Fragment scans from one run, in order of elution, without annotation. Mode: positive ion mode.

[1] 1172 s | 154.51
71.9703 <5>;
72.8912 <6>;
83.0193 <6>;
92.8980 <10>;
93.9909 <10>;
95.0172 <6>;
97.0733 <7>;
98.0221 <2>;
98.9725 <12>;
109.0766 <34>;
109.9201 <5>;
111.1414 <4>;
111.9158 <5>;
113.0550 <5>;
113.9570 <3>;
119.0538 <17>;
122.9218 <14>;
125.9900 <8>;
126.9257 <100>;
134.1476 <7>;
136.0269 <36>;
136.9517 <65>;
137.9824 <49>;
140.1150 <7>;
145.0946 <6>

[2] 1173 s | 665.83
371.2428 <20>;
383.2594 <35>;
413.2510 <28>;
414.1746 <46>;
552.3774 <24>;
592.3013 <21>;
593.2723 <17>;
597.2355 <17>;
605.5208 <47>;
606.4500 <25>;
607.5695 <55>;
608.4083 <74>;
609.3031 <22>;
618.4600 <27>;
619.4108 <32>;
620.3853 <18>;
628.9044 <24>;
632.4841 <26>;
633.3918 <40>;
634.4790 <23>;
635.3412 <21>;
636.2819 <65>;
637.2393 <29>;
646.9487 <100>;
647.7477 <79>;
648.5348 <39>;
649.2969 <16>;
655.0912 <22>

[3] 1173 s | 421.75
146.9726 <11>;
221.1520 <8>;
263.1862 <8>;
280.2609 <9>;
294.3302 <10>;
302.2828 <17>;
305.0179 <13>;
307.3657 <11>;
318.2896 <43>;
321.3141 <42>;
322.3091 <14>;
331.3577 <11>;
333.3649 <11>;
335.3797 <9>;
348.3775 <12>;
361.3621 <23>;
363.3914 <71>;
375.3817 <41>;
376.3521 <15>;
377.3209 <24>;
378.3453 <8>;
389.2264 <40>;
390.3071 <11>;
391.4195 <16>;
403.4382 <100>;
404.3726 <84>;
405.0182 <15>;
407.1938 <7>

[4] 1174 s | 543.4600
215.2003 <19>;
318.3341 <32>;
423.3134 <13>;
426.2395 <15>;
429.9587 <18>;
438.3990 <16>;
443.3312 <15>;
470.1881 <36>;
482.3407 <28>;
483.3296 <68>;
484.3042 <35>;
485.2470 <46>;
486.4068 <18>;
488.5268 <18>;
496.3300 <19>;
497.4127 <34>;
498.3908 <38>;
499.3432 <34>;
500.2604 <40>;
504.3869 <12>;
510.2611 <30>;
511.4622 <26>;
513.9023 <18>;
515.5980 <30>;
516.3507 <39>;
524.3976 <89>;
525.4614 <100>;
526.4475 <26>

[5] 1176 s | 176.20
59.9528 <58>;
69.9827 <6>;
112.0162 <8>;
113.9934 <2>;
115.1300 <4>;
116.0911 <42>;
127.0458 <3>;
128.9539 <21>;
130.0999 <47>;
131.0959 <4>;
133.0685 <6>;
139.9758 <4>;
149.1019 <4>;
157.0707 <84>;
158.1176 <100>;
159.1419 <4>

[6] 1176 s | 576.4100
305.2145 <7>;
326.2378 <12>;
363.3495 <5>;
385.1246 <5>;
399.0400 <6>;
421.9638 <6>;
455.4911 <16>;
472.5432 <7>;
475.1362 <6>;
487.4970 <7>;
495.4933 <9>;
502.2681 <36>;
503.4022 <17>;
512.4733 <7>;
514.2896 <5>;
515.5140 <7>;
516.5399 <13>;
517.4950 <23>;
519.4499 <6>;
530.0438 <18>;
531.2505 <9>;
533.2128 <18>;
543.4891 <11>;
544.2372 <100>;
545.3449 <48>;
557.4635 <17>;
558.7587 <34>;
559.4742 <38>

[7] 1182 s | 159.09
72.0370 <3>;
81.8948 <25>;
83.9491 <2>;
89.0292 <31>;
90.0092 <3>;
90.9325 <5>;
102.0703 <4>;
103.0052 <4>;
115.0814 <2>;
125.9678 <2>;
129.9712 <100>;
131.0012 <8>;
139.0334 <2>;
140.0274 <2>;
141.1164 <10>

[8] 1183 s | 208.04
69.9544 <2>;
97.9369 <54>;
112.1252 <23>;
132.8848 <13>;
136.8726 <2>;
138.0400 <4>;
140.0296 <64>;
140.9828 <14>;
147.1344 <3>;
148.0210 <5>;
148.8195 <2>;
150.9447 <12>;
153.0685 <2>;
160.1693 <2>;
161.1199 <2>;
163.1837 <3>;
164.1074 <7>;
165.1192 <25>;
165.9595 <5>;
168.0964 <3>;
177.2019 <9>;
179.0687 <100>;
180.1292 <15>;
181.1253 <9>;
190.2406 <14>;
191.0493 <7>

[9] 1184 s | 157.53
56.9833 <4>;
69.0326 <10>;
71.0823 <7>;
80.9798 <9>;
87.9642 <6>;
96.9421 <18>;
98.1008 <12>;
99.0650 <25>;
101.9531 <3>;
111.0001 <54>;
111.9633 <18>;
113.0308 <17>;
115.1159 <15>;
125.1558 <24>;
125.9631 <45>;
126.9999 <6>;
128.9439 <100>;
130.1128 <93>;
136.0527 <11>;
139.1021 <20>;
139.9865 <15>;
141.0432 <8>;
142.0151 <2>

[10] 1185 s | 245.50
88.8955 <6>;
91.0373 <24>;
95.0555 <5>;
99.0948 <30>;
109.1156 <26>;
112.0949 <13>;
119.0427 <8>;
129.0849 <10>;
143.1382 <16>;
144.9577 <22>;
155.1402 <35>;
159.1131 <22>;
161.1576 <8>;
174.2171 <8>;
184.1295 <13>;
185.0693 <77>;
187.0813 <56>;
189.1702 <33>;
199.2357 <34>;
201.1855 <99>;
203.1948 <68>;
209.2103 <5>;
213.1246 <100>;
214.2122 <27>;
217.1669 <61>;
226.9686 <81>;
232.8996 <15>

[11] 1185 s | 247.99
103.8765 <7>;
129.0595 <18>;
130.1171 <13>;
131.1107 <8>;
135.0785 <23>;
146.9086 <16>;
148.0388 <100>;
149.0230 <38>;
149.8991 <7>;
156.1003 <8>;
166.0754 <8>;
169.1804 <13>;
174.1654 <23>;
175.1482 <64>;
179.1231 <9>;
189.1646 <7>;
191.0623 <9>;
192.1172 <23>;
198.0164 <15>;
199.1503 <14>;
202.9987 <37>;
204.1003 <8>;
204.8644 <13>;
217.1874 <16>;
219.0240 <62>;
219.9673 <55>;
229.1711 <14>;
230.2488 <14>

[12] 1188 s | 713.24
401.4409 <17>;
429.3221 <19>;
430.3163 <100>;
439.0346 <16>;
555.5365 <17>;
623.2363 <28>;
637.5547 <17>;
651.2638 <19>;
652.2927 <21>;
653.4604 <28>;
654.7534 <24>;
656.6935 <16>;
665.5020 <19>;
666.4195 <45>;
667.4789 <49>;
668.4116 <24>;
669.4983 <26>;
676.5580 <17>;
679.5551 <21>;
680.3862 <19>;
681.4344 <33>;
683.4829 <21>;
693.4901 <40>;
694.3624 <71>;
695.6148 <92>;
696.6523 <21>;
698.2948 <22>;
699.6499 <22>

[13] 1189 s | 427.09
171.0193 <4>;
202.2533 <8>;
283.9804 <4>;
301.3457 <7>;
315.1044 <5>;
325.2199 <4>;
332.3904 <4>;
335.1307 <7>;
337.1372 <5>;
338.2361 <6>;
349.3515 <5>;
354.2266 <5>;
361.8046 <5>;
363.0067 <28>;
364.1326 <7>;
367.3227 <5>;
368.1451 <10>;
373.4176 <5>;
377.0047 <11>;
379.2101 <22>;
380.1594 <26>;
381.2732 <21>;
382.2487 <5>;
394.1965 <11>;
396.1527 <6>;
398.3717 <8>;
408.4057 <83>;
409.1223 <100>

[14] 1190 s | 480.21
305.2059 <12>;
307.2739 <11>;
333.3233 <13>;
339.0955 <12>;
347.7022 <10>;
375.2847 <14>;
389.3969 <14>;
391.4645 <20>;
405.4761 <23>;
406.3327 <12>;
407.2898 <12>;
419.2741 <42>;
420.3775 <18>;
421.3176 <42>;
423.3684 <14>;
433.4096 <30>;
434.3332 <10>;
435.2287 <24>;
443.4556 <20>;
447.3488 <89>;
448.3740 <22>;
449.2700 <12>;
450.5210 <14>;
451.3107 <15>;
461.4205 <100>;
462.3354 <41>;
463.3784 <17>;
466.3005 <10>

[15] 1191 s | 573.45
402.1693 <15>;
447.2516 <17>;
453.4520 <31>;
454.3773 <8>;
470.2598 <10>;
482.2773 <10>;
484.8586 <7>;
493.7403 <10>;
498.2021 <28>;
499.1100 <11>;
500.3549 <28>;
501.3737 <11>;
513.3586 <19>;
514.4672 <20>;
515.3727 <22>;
526.4072 <21>;
527.7336 <25>;
528.4274 <20>;
529.5399 <15>;
540.5197 <20>;
541.5063 <9>;
542.3848 <19>;
543.5121 <16>;
544.2170 <100>;
545.2613 <59>;
554.3894 <40>;
555.4089 <80>;
566.5867 <15>

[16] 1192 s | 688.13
309.2914 <28>;
314.1133 <28>;
321.3586 <41>;
364.9145 <36>;
405.3177 <28>;
411.8960 <35>;
418.0502 <39>;
428.0161 <41>;
437.3427 <36>;
509.2379 <29>;
527.1909 <89>;
620.8374 <40>;
627.5007 <53>;
628.4507 <52>;
629.3170 <100>;
630.2921 <35>;
639.1602 <43>;
641.4406 <37>;
643.6036 <31>;
655.4038 <66>;
656.4583 <75>;
667.6665 <43>;
669.2963 <63>;
670.0420 <43>;
671.6533 <43>

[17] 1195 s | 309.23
137.0543 <39>;
138.0337 <3>;
183.1771 <7>;
190.1635 <5>;
195.1826 <8>;
221.0635 <4>;
234.1048 <13>;
236.1460 <16>;
251.2214 <2>;
252.2482 <2>;
262.1198 <100>;
263.1653 <15>;
264.2253 <3>;
277.2250 <4>;
279.1649 <6>;
280.1846 <83>;
281.1829 <11>;
290.1241 <14>;
291.1828 <9>

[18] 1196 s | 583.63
261.1638 <37>;
262.1942 <51>;
263.2179 <27>;
331.1693 <21>;
332.2455 <41>;
342.0422 <32>;
344.2436 <35>;
345.3116 <48>;
456.4621 <32>;
457.3121 <45>;
470.3607 <38>;
471.2736 <63>;
481.2124 <35>;
522.8352 <29>;
525.3190 <67>;
536.3248 <75>;
537.2974 <32>;
538.1562 <21>;
539.2398 <27>;
550.3418 <23>;
551.4927 <68>;
553.3218 <23>;
554.2305 <60>;
555.3204 <31>;
564.7821 <100>;
565.5265 <38>;
566.4590 <25>;
572.6228 <21>

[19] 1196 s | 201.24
62.9032 <5>;
70.0771 <3>;
84.0462 <3>;
88.0424 <10>;
94.0137 <3>;
99.9577 <4>;
106.9885 <5>;
108.0359 <33>;
111.0668 <7>;
112.1366 <2>;
122.1460 <18>;
122.8975 <6>;
141.0974 <35>;
145.1743 <11>;
155.0509 <3>;
156.1857 <21>;
157.0878 <30>;
159.0703 <31>;
168.0452 <55>;
169.0363 <60>;
170.0780 <16>;
173.0015 <25>;
173.9769 <36>;
182.0840 <12>;
183.0283 <35>;
184.1410 <100>;
185.1713 <11>

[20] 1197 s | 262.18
84.9732 <14>;
122.1062 <6>;
132.8361 <6>;
134.9239 <18>;
137.0641 <56>;
145.8266 <6>;
147.9995 <7>;
149.1640 <22>;
149.9680 <35>;
161.1441 <5>;
165.0697 <10>;
190.1569 <14>;
191.2047 <5>;
193.0101 <10>;
200.2214 <15>;
201.2240 <12>;
203.0714 <8>;
212.9854 <16>;
215.0836 <8>;
216.2097 <66>;
217.0613 <18>;
219.1859 <10>;
220.1683 <23>;
229.2218 <13>;
234.1909 <100>;
235.1948 <41>;
240.2227 <11>;
245.1629 <26>

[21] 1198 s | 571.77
333.1801 <17>;
389.1999 <73>;
399.3412 <29>;
468.2754 <23>;
498.2515 <25>;
499.2341 <35>;
500.1353 <19>;
510.3756 <44>;
511.4099 <30>;
513.2072 <26>;
514.3493 <19>;
522.3605 <19>;
524.3502 <81>;
525.2740 <41>;
526.4731 <36>;
527.3453 <31>;
536.3950 <33>;
537.7123 <26>;
539.3119 <53>;
540.4514 <43>;
541.4763 <22>;
542.2878 <100>;
543.2268 <76>;
544.2393 <73>;
552.5461 <70>;
553.6226 <89>;
554.5853 <30>;
555.4155 <27>

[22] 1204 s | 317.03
106.0955 <30>;
122.9096 <20>;
135.0757 <18>;
148.0661 <40>;
149.0409 <10>;
156.9481 <14>;
161.1988 <10>;
167.1642 <20>;
170.1823 <13>;
186.1606 <10>;
191.0061 <65>;
192.0391 <10>;
205.1550 <38>;
232.2106 <13>;
234.0857 <21>;
245.0776 <11>;
247.9109 <8>;
255.7487 <100>;
257.2054 <47>;
270.7230 <76>;
272.1563 <49>;
273.9001 <28>;
275.3199 <10>;
281.0204 <40>;
286.1001 <34>;
288.9709 <24>;
298.1658 <80>;
299.1197 <66>

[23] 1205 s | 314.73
123.1459 <2>;
134.1640 <4>;
134.9324 <6>;
159.0416 <4>;
160.9949 <3>;
162.1928 <6>;
168.1785 <2>;
187.2309 <3>;
195.1859 <6>;
201.2502 <5>;
203.2238 <3>;
215.1289 <4>;
224.1561 <12>;
240.1431 <3>;
241.2189 <3>;
243.3003 <17>;
245.2748 <6>;
246.0536 <3>;
247.0059 <7>;
256.0543 <6>;
268.2590 <62>;
270.2690 <11>;
271.2122 <2>;
281.3200 <4>;
282.3243 <5>;
286.3498 <4>;
296.3255 <100>;
310.1484 <8>

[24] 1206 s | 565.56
282.9520 <32>;
305.2692 <29>;
309.1422 <13>;
335.3214 <30>;
371.3600 <12>;
390.3398 <11>;
402.3022 <12>;
405.2582 <14>;
407.7336 <12>;
419.4524 <15>;
423.3361 <14>;
424.0271 <13>;
439.2422 <13>;
448.4525 <12>;
475.3839 <33>;
497.1621 <17>;
501.1962 <16>;
505.3885 <18>;
513.3793 <12>;
519.2147 <21>;
520.1101 <40>;
532.2791 <22>;
533.3566 <14>;
543.8290 <14>;
546.5940 <62>;
547.4431 <100>;
548.5981 <81>;
555.5543 <17>

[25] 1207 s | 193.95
59.0038 <5>;
69.0427 <8>;
81.0403 <8>;
83.0705 <12>;
89.1189 <5>;
94.9061 <6>;
99.1017 <7>;
104.9531 <21>;
107.0527 <10>;
112.9753 <9>;
117.0809 <29>;
121.0684 <5>;
123.1330 <5>;
128.1696 <6>;
133.0791 <13>;
135.0793 <37>;
138.1725 <14>;
147.1424 <18>;
148.9195 <23>;
151.1505 <11>;
157.1604 <5>;
163.0174 <5>;
165.0605 <21>;
165.9543 <62>;
175.1386 <100>;
177.2090 <36>;
178.1174 <25>;
187.9946 <5>

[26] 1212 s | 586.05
285.2320 <4>;
303.3433 <7>;
371.2239 <5>;
399.1153 <31>;
417.2291 <100>;
430.4654 <6>;
443.7833 <16>;
495.2476 <20>;
528.3635 <10>;
541.5006 <22>;
568.5929 <33>;
570.3273 <7>;
576.2141 <98>

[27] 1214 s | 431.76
180.9662 <14>;
235.0779 <18>;
237.2170 <12>;
243.1167 <17>;
245.1451 <9>;
248.0911 <11>;
255.1459 <12>;
281.0216 <11>;
284.8163 <10>;
305.1727 <14>;
327.0837 <31>;
328.2016 <11>;
336.3589 <10>;
339.3989 <14>;
341.1614 <10>;
343.0934 <50>;
346.3670 <15>;
385.2049 <13>;
396.3109 <10>;
397.3937 <25>;
398.3582 <10>;
403.1121 <55>;
404.2632 <15>;
405.0822 <16>;
413.3228 <86>;
414.3018 <20>;
415.2409 <100>;
415.9576 <31>

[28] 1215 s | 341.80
135.1302 <4>;
192.9828 <4>;
195.0193 <4>;
208.9819 <9>;
223.1932 <5>;
227.1227 <5>;
237.2870 <4>;
238.2676 <4>;
239.2148 <5>;
251.1021 <7>;
252.0810 <3>;
252.9835 <4>;
268.1181 <3>;
277.2738 <5>;
281.1807 <4>;
283.3327 <8>;
293.1299 <12>;
295.2574 <13>;
296.2962 <42>;
297.2635 <25>;
305.3652 <10>;
309.1902 <27>;
310.2418 <24>;
312.0200 <4>;
323.2227 <72>;
324.4044 <100>;
325.3430 <16>;
326.2834 <4>

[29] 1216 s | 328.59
134.9647 <20>;
181.1339 <14>;
186.2000 <20>;
203.0043 <15>;
209.2376 <13>;
211.2338 <15>;
215.1489 <19>;
217.0491 <22>;
237.1564 <13>;
249.1261 <13>;
252.0180 <11>;
253.0835 <30>;
255.0738 <13>;
266.1100 <65>;
267.0630 <18>;
268.2303 <53>;
269.1786 <20>;
272.0490 <13>;
282.2441 <43>;
283.2412 <45>;
292.2867 <19>;
293.2256 <21>;
295.1668 <71>;
296.2168 <36>;
297.1536 <25>;
309.2022 <53>;
310.1926 <100>;
311.2216 <77>

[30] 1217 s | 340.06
180.0291 <4>;
206.2557 <4>;
209.1513 <5>;
223.1999 <4>;
235.1908 <6>;
237.2384 <8>;
239.1735 <7>;
249.3046 <8>;
251.2706 <9>;
253.2431 <4>;
265.2032 <6>;
267.2183 <13>;
268.3315 <6>;
279.2729 <20>;
281.2018 <21>;
283.3253 <7>;
293.1284 <28>;
294.2862 <6>;
295.2820 <14>;
296.3163 <10>;
297.2459 <12>;
307.2922 <26>;
309.3204 <15>;
311.2083 <13>;
312.1214 <4>;
321.2999 <100>;
322.3205 <11>;
323.3345 <8>

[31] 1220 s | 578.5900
296.2927 <40>;
436.8528 <17>;
447.4518 <10>;
479.3770 <9>;
487.7230 <14>;
489.3435 <18>;
491.3830 <16>;
502.7313 <12>;
503.4880 <9>;
517.4828 <15>;
518.2744 <13>;
519.4180 <27>;
520.5573 <14>;
521.5010 <15>;
531.3768 <24>;
532.3049 <28>;
533.3638 <35>;
534.3972 <13>;
535.2946 <13>;
543.5692 <11>;
545.4309 <43>;
546.4098 <16>;
547.4277 <38>;
549.3273 <12>;
559.5975 <83>;
560.6262 <100>;
561.4924 <78>;
569.4360 <10>

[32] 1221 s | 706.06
261.1202 <29>;
342.1854 <100>;
407.4279 <15>;
455.3420 <24>;
467.1143 <23>;
468.3404 <16>;
532.2196 <18>;
548.2470 <15>;
561.5050 <16>;
580.1740 <83>;
581.2220 <30>;
591.8457 <19>;
619.2947 <16>;
631.6162 <22>;
645.4672 <98>;
646.5437 <18>;
647.6222 <14>;
648.5226 <17>;
658.6177 <19>;
659.2250 <46>;
660.1381 <30>;
661.3940 <18>;
662.6011 <27>;
672.3232 <15>;
673.5277 <40>;
686.5081 <71>;
687.7965 <70>;
688.7422 <35>

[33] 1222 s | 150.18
87.9303 <2>;
88.8882 <4>;
92.9884 <4>;
95.0436 <2>;
101.9938 <3>;
104.0186 <17>;
107.0172 <7>;
108.1402 <5>;
119.9098 <100>;
121.1410 <12>;
129.0498 <33>;
130.9268 <50>;
132.0672 <34>;
132.9801 <33>;
137.9573 <16>;
144.8968 <2>

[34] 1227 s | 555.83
305.2109 <6>;
430.2056 <4>;
451.3366 <12>;
452.2694 <4>;
465.1793 <3>;
483.1155 <5>;
499.2942 <4>;
527.1774 <100>;
528.2073 <27>;
529.2917 <4>;
536.6232 <4>;
537.4548 <2>

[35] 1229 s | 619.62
305.2626 <37>;
336.2659 <19>;
337.2783 <43>;
363.2761 <20>;
411.9949 <23>;
499.4175 <57>;
531.4500 <18>;
534.5557 <19>;
545.5081 <34>;
558.3410 <19>;
559.3615 <100>;
560.3849 <32>;
561.4468 <38>;
562.3978 <30>;
572.2380 <32>;
573.5207 <37>;
575.4954 <39>;
576.4471 <20>;
586.4224 <26>;
587.5126 <44>;
588.4973 <20>;
590.2482 <25>;
591.0753 <19>;
592.5085 <22>;
600.4797 <85>;
601.5458 <90>;
602.3251 <24>;
602.9252 <25>

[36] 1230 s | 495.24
261.2203 <10>;
293.2850 <10>;
337.1895 <23>;
352.9039 <13>;
377.1285 <10>;
381.8690 <28>;
383.3028 <25>;
407.2628 <21>;
419.4587 <12>;
434.1741 <11>;
435.2623 <26>;
437.4789 <31>;
439.2699 <75>;
440.4249 <11>;
448.3036 <23>;
449.4415 <18>;
450.3510 <31>;
451.3584 <12>;
462.3704 <17>;
463.4174 <31>;
464.9435 <11>;
467.2835 <52>;
476.4343 <100>;
477.4588 <67>;
478.3212 <17>;
480.1267 <19>;
481.3133 <27>;
485.4186 <12>

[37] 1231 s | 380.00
191.0540 <16>;
209.1886 <20>;
210.0365 <11>;
217.7562 <13>;
224.0007 <10>;
237.7409 <46>;
262.2979 <12>;
263.2265 <13>;
267.1580 <19>;
269.0334 <19>;
291.1688 <17>;
294.1560 <23>;
315.3704 <17>;
317.3811 <14>;
319.0041 <16>;
321.3804 <30>;
328.6852 <12>;
333.2843 <34>;
334.3560 <29>;
335.2283 <23>;
337.3521 <29>;
347.1573 <43>;
349.3723 <11>;
351.3097 <11>;
352.3105 <13>;
361.3534 <100>;
363.0555 <50>;
365.3610 <13>

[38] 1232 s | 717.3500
308.1424 <23>;
309.2225 <31>;
311.3566 <16>;
447.4767 <16>;
461.4279 <19>;
467.3615 <24>;
497.3401 <17>;
604.2991 <17>;
627.5945 <20>;
653.6541 <17>;
655.0813 <16>;
655.6931 <16>;
656.5032 <29>;
657.4978 <90>;
658.4985 <28>;
659.5696 <22>;
669.7087 <24>;
670.7339 <21>;
671.7224 <28>;
672.7306 <21>;
683.6149 <25>;
684.7122 <31>;
685.5431 <39>;
697.8033 <100>;
698.7739 <60>;
699.6505 <67>;
700.4246 <17>;
715.5873 <19>

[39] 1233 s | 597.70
277.1798 <23>;
305.2077 <12>;
315.2241 <9>;
346.0093 <21>;
347.3255 <10>;
358.0080 <12>;
375.9705 <8>;
408.0869 <28>;
409.3810 <8>;
435.2359 <35>;
436.3319 <10>;
471.2623 <11>;
525.4783 <9>;
533.9844 <66>;
535.0458 <20>;
537.3137 <8>;
538.7874 <12>;
550.2167 <8>;
551.2119 <19>;
552.3567 <10>;
564.5374 <17>;
565.5253 <17>;
566.7463 <18>;
569.4561 <13>;
578.4103 <31>;
579.5215 <48>;
580.1385 <100>;
581.0205 <20>

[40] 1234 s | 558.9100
275.1256 <4>;
287.1447 <4>;
305.0816 <12>;
306.1931 <11>;
308.0914 <5>;
320.2013 <35>;
321.2362 <12>;
333.1858 <7>;
387.2229 <100>;
388.3211 <24>;
433.2593 <29>;
434.2853 <7>;
440.3478 <4>;
484.2550 <9>;
486.3093 <13>;
501.6546 <5>;
502.4061 <4>;
512.2159 <31>;
513.2589 <14>;
527.2277 <5>;
528.1358 <5>;
529.3490 <28>;
530.3027 <94>;
531.3303 <25>;
532.3804 <6>;
539.3962 <6>;
540.3007 <21>;
541.3115 <19>

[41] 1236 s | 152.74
70.9632 <8>;
81.0374 <5>;
82.0171 <5>;
82.9503 <4>;
88.8919 <26>;
93.0206 <22>;
95.0009 <22>;
97.0819 <5>;
105.9302 <8>;
107.0753 <15>;
108.0375 <20>;
109.0894 <16>;
109.9621 <7>;
111.0110 <10>;
112.0455 <4>;
117.0768 <3>;
120.0378 <5>;
120.9036 <12>;
122.0346 <3>;
123.9574 <13>;
125.0621 <18>;
134.0410 <31>;
135.0724 <100>;
138.0016 <27>;
139.1419 <3>;
140.0658 <11>;
143.8122 <26>;
147.1238 <6>

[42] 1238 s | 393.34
126.0555 <9>;
265.2668 <10>;
266.1841 <11>;
267.0770 <14>;
281.2277 <10>;
291.2263 <7>;
293.2618 <7>;
303.2052 <8>;
305.3511 <17>;
318.2631 <7>;
321.3267 <8>;
331.3020 <8>;
332.2537 <11>;
333.2314 <23>;
334.2956 <17>;
335.3769 <100>;
346.3062 <10>;
347.1664 <19>;
349.3214 <15>;
351.2421 <7>;
360.1886 <12>;
361.2936 <37>;
363.2540 <8>;
364.1543 <15>;
365.2063 <13>;
374.2469 <43>;
375.2986 <59>;
376.3134 <9>

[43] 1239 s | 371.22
130.0082 <15>;
132.0730 <25>;
157.9888 <20>;
222.0176 <32>;
235.1261 <15>;
238.1236 <26>;
249.9940 <31>;
278.2043 <18>;
303.0624 <15>;
306.8146 <17>;
310.2625 <18>;
311.0856 <28>;
312.2878 <23>;
324.2163 <31>;
325.3007 <32>;
326.3106 <43>;
327.2117 <36>;
328.1746 <65>;
329.2204 <50>;
334.1585 <29>;
335.1270 <61>;
338.3765 <43>;
339.2191 <34>;
341.2467 <19>;
342.1789 <17>;
352.2891 <100>;
353.0887 <90>;
354.2625 <35>

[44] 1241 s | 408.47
251.1074 <13>;
267.2917 <13>;
288.0532 <16>;
294.2433 <24>;
304.2613 <21>;
305.1297 <42>;
319.1498 <14>;
332.0762 <17>;
334.1097 <36>;
347.3685 <33>;
348.1683 <16>;
349.2453 <41>;
350.2402 <15>;
351.2776 <15>;
361.4394 <39>;
362.1932 <100>;
363.1664 <25>;
364.1760 <22>;
365.2538 <17>;
375.3201 <28>;
376.1283 <50>;
377.4425 <18>;
378.3178 <54>;
379.3277 <18>;
380.2934 <53>;
389.2877 <98>;
390.3143 <40>;
391.2128 <57>

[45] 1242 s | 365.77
126.0384 <19>;
155.0605 <3>;
183.1271 <42>;
185.0074 <43>;
203.1112 <62>;
204.0878 <5>;
205.1121 <9>;
221.2567 <3>;
247.1700 <12>;
262.2421 <100>;
277.1713 <4>;
286.3073 <3>;
291.1428 <4>;
305.1518 <13>;
306.1453 <4>;
307.3047 <89>;
308.3577 <9>;
312.7689 <3>;
319.0489 <18>;
320.2014 <4>;
321.3357 <8>;
323.1755 <6>;
333.3813 <7>;
334.3278 <3>;
337.0859 <4>;
347.2721 <29>;
348.2637 <10>;
350.7795 <3>

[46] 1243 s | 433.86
195.2166 <8>;
251.2943 <3>;
260.9403 <8>;
262.0780 <18>;
263.1449 <4>;
291.3135 <3>;
308.1585 <6>;
311.3093 <8>;
312.3603 <3>;
313.1446 <3>;
320.3309 <4>;
321.2757 <4>;
333.1348 <3>;
343.3732 <6>;
359.1495 <22>;
360.1494 <5>;
361.2318 <10>;
375.3360 <10>;
387.1432 <22>;
388.1270 <7>;
389.3795 <5>;
401.2278 <5>;
402.3690 <3>;
405.2195 <100>;
406.1876 <26>;
414.7143 <4>;
415.3162 <9>;
416.3412 <11>

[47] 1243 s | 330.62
108.0687 <3>;
148.0770 <58>;
160.1048 <2>;
204.7919 <15>;
206.1372 <100>;
261.1817 <3>;
268.3142 <9>;
281.1562 <7>;
284.3506 <3>;
303.1733 <4>;
312.3818 <7>;
313.0977 <46>

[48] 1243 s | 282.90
97.9087 <4>;
100.0264 <6>;
125.9633 <9>;
154.0986 <3>;
158.0847 <68>;
172.0690 <2>;
205.0800 <26>;
207.1598 <7>;
209.0886 <33>;
223.0939 <3>;
236.9561 <100>;
250.9200 <33>;
253.0635 <37>;
255.0391 <36>;
265.1828 <3>

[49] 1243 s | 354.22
195.0996 <8>;
196.0061 <9>;
206.0936 <16>;
207.9150 <23>;
212.0224 <12>;
235.0013 <15>;
263.2372 <14>;
265.1440 <25>;
267.2222 <18>;
271.3032 <11>;
272.7041 <8>;
279.2712 <11>;
285.1016 <12>;
293.3296 <15>;
295.2661 <51>;
296.2009 <9>;
297.3186 <11>;
307.0641 <13>;
308.1246 <10>;
309.3026 <19>;
310.1234 <9>;
321.3229 <32>;
323.1252 <13>;
325.0828 <21>;
327.3801 <10>;
335.2347 <100>;
336.1724 <23>;
337.1086 <16>

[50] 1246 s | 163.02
59.9072 <32>;
69.9375 <16>;
83.0099 <10>;
85.1119 <20>;
87.9098 <14>;
94.1279 <20>;
99.9378 <10>;
102.0022 <3>;
102.9837 <21>;
105.0241 <65>;
107.0660 <20>;
118.0457 <5>;
120.0657 <30>;
120.9856 <100>;
127.0692 <4>;
133.9772 <10>;
135.0797 <38>;
144.0488 <42>;
146.9091 <3>;
148.1818 <19>;
149.0666 <3>;
156.8849 <9>

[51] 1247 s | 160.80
97.9311 <2>;
100.8626 <8>;
102.0124 <6>;
105.0069 <9>;
107.9781 <20>;
114.9895 <75>;
117.0400 <6>;
127.9814 <5>;
132.9703 <100>;
135.0882 <2>;
136.9418 <3>;
141.0221 <16>;
141.9264 <8>;
145.1185 <8>;
147.1237 <21>;
148.0991 <9>

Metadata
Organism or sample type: Mus musculus
Acquired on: LTQ FT
Material: abdomen tissue section
Title: mouse embryo tissue section nanoDESI data dependent collection
Repository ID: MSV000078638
